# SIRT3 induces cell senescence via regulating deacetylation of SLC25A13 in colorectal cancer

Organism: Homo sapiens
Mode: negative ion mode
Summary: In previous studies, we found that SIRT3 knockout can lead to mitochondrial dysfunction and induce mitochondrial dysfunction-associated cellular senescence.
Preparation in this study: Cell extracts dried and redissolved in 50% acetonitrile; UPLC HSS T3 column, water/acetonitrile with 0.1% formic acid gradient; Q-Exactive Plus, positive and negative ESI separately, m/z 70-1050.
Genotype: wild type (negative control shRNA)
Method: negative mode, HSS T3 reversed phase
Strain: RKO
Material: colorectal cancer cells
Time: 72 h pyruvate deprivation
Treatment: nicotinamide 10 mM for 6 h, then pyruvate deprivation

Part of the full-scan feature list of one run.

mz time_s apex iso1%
290.087 163 1.7e5 -
606.563 163 1.7e5 -
153.029 163 1.7e5 -
121.028 164 1.7e6 -
199.803 164 1.6e6 -
430.036 164 4.1e5 -
192.927 164 3.8e5 -
506.971 164 3.3e5 -
164.955 164 3.1e5 -
292.930 164 2.8e5 -
707.997 164 2.0e5 -
224.920 164 1.7e5 -
384.031 165 9.7e5 -
168.065 165 8.8e5 14
969.129 165 4.5e5 -
705.997 165 3.7e5 -
566.049 165 3.2e5 -
252.915 165 2.3e5 -
227.893 165 2.3e5 -
461.974 165 2.1e5 -
224.826 165 2.1e5 -
364.054 166 6.6e5 -
277.859 166 4.6e5 -
279.857 166 3.8e5 -
241.883 166 3.8e5 -
281.854 166 1.7e5 -
690.022 167 2.3e5 -
362.026 167 2.2e5 -
96.958 168 1.4e6 -
102.955 168 4.1e5 -
447.027 168 3.8e5 -
452.044 168 2.0e5 -
606.547 168 1.7e5 -
502.058 169 3.3e5 -
116.033 170 1.1e6 -
174.976 170 5.7e5 -
725.105 170 3.7e5 -
243.880 170 2.4e5 -
145.085 170 1.8e5 -
91.002 171 1.1e6 -
